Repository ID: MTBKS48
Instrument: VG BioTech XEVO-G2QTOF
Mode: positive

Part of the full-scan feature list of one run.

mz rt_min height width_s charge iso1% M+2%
394.219 2.11 5.4e2 653 - - -
185.027 2.11 3.1e2 187 - - -
541.290 2.11 2.1e2 280 - - -
282.599 2.63 4.2e2 280 - - -
137.132 3.15 4.4e2 187 - - -
470.183 3.15 4.3e2 249 - - -
1164.450 3.15 3.7e2 187 - - -
158.008 3.15 2.7e2 156 - - -
1200.438 3.15 1.2e2 436 - - -
165.987 3.15 9.0e1 156 - - -
114.091 3.66 2.7e2 156 - - -
139.988 3.66 2.4e2 280 - - -
481.165 3.66 1.4e2 280 - - -
263.124 3.66 1.2e2 187 - - -
555.609 3.66 8.2e1 187 - - -
113.967 4.18 4.3e2 156 - - -
176.973 4.18 4.1e2 124 - - -
111.986 4.18 1.5e2 311 - - -
720.355 4.18 7.9e1 156 - - -
280.097 4.70 3.0e2 156 - - -
579.252 4.70 2.6e2 249 - - -
580.261 4.70 2.3e2 280 - - -
81.072 4.70 1.2e2 249 - - -
603.288 4.70 1.1e2 436 - - -
540.274 5.22 8.0e2 311 - - -
1134.547 5.22 4.8e2 280 - - -
89.509 5.22 3.4e2 529 - - -
1150.518 5.22 3.4e2 156 - - -
1211.484 5.22 2.4e2 218 - - -
556.166 5.22 1.7e2 280 3 64 -
502.147 5.22 1.5e2 467 - - -
186.958 5.74 5.0e2 404 - - -
453.188 5.74 2.6e2 249 - - -
451.113 5.74 2.0e2 218 - - -
1115.601 5.74 1.4e2 249 - - -
557.381 5.74 1.3e2 218 - - -
121.086 5.74 1.1e2 249 - - -
1162.468 5.74 7.9e1 187 - - -
110.524 6.26 2.3e2 311 - - -
481.103 6.26 1.5e2 342 - - -
235.170 6.26 1.5e2 342 - - -
652.210 6.26 1.4e2 218 - - -
218.003 6.26 1.3e2 436 - - -
137.965 6.78 3.7e2 156 - - -
645.170 6.78 2.9e2 280 - - -
262.079 6.78 1.9e2 467 - - -
98.514 6.78 1.8e2 373 - - -
110.020 7.29 9.7e2 280 - - -
579.271 7.29 6.5e2 436 - - -
470.167 7.29 4.4e2 498 - - -
347.215 7.29 2.7e2 249 - - -
136.024 7.29 2.0e2 404 - - -
1135.556 7.29 2.0e2 311 - - -
111.048 7.29 1.3e2 218 - - -
196.016 7.29 1.1e2 187 - - -
572.299 7.29 9.2e1 311 - - -
169.981 7.81 5.5e2 436 - - -
651.211 7.81 3.4e2 467 - - -
381.174 7.81 2.2e2 187 - - -
453.170 7.81 2.1e2 404 - - -
504.165 7.81 1.9e2 187 - - -
338.342 7.81 1.7e2 187 - - -
556.433 7.81 1.6e2 218 - - -
89.512 7.81 1.4e2 156 - - -
112.520 7.81 1.3e2 249 - - -
91.505 7.81 8.7e1 156 - - -
154.991 8.33 7.7e2 622 - - -
1169.499 8.33 3.3e2 156 1 31 -
158.004 8.33 3.2e2 436 - - -
130.011 8.33 3.0e2 280 - - -
338.201 8.33 2.4e2 311 - - -
318.190 8.33 2.4e2 467 - - -
347.208 8.33 1.9e2 529 - - -
376.221 8.33 1.8e2 280 - - -
125.966 8.33 1.2e2 280 - - -
96.962 8.33 6.7e1 373 - - -
280.178 8.85 1.1e3 498 - - -
613.207 8.85 1.8e2 93 - - -
651.220 8.85 1.6e2 218 - - -
171.159 8.85 1.3e2 156 - - -
171.989 8.85 1.1e2 187 - - -
400.192 8.85 1.0e2 404 - - -
557.434 8.85 1.0e2 218 - - -
457.146 8.85 8.2e1 311 - - -
111.021 9.37 2.9e3 280 - - -
90.510 9.37 3.7e2 218 - - -
428.203 9.37 1.9e2 280 - - -
306.610 9.37 1.3e2 467 - - -
112.019 9.89 1.2e3 373 - - -
540.266 9.89 6.5e2 156 - - -
594.224 9.89 4.4e2 218 - - -
165.985 9.89 1.7e2 249 - - -
337.201 10.41 9.9e2 311 - - -
1166.491 10.41 2.9e2 249 - - -
113.018 10.41 2.6e2 93 - - -
1150.512 10.41 2.1e2 187 1 76 -
91.508 10.41 2.1e2 280 - - -
614.194 10.41 1.6e2 404 - - -
930.485 10.41 1.6e2 156 - - -
562.335 10.41 1.4e2 156 - - -
610.193 10.92 6.1e2 404 - - -
1114.588 10.92 6.0e2 280 - - -
179.993 10.92 1.9e2 249 - - -
169.980 11.44 7.0e2 187 - - -
609.212 11.44 4.5e2 249 - - -
188.961 11.44 2.3e2 218 - - -
195.996 11.44 2.2e2 467 - - -
148.078 11.44 1.3e2 280 - - -
221.095 11.96 1.1e3 373 - - -
163.992 11.96 9.0e2 156 - - -
147.930 11.96 3.2e2 218 - - -
612.207 11.96 3.0e2 280 - - -
467.198 11.96 1.7e2 342 - - -
280.125 12.48 1.6e2 218 - - -
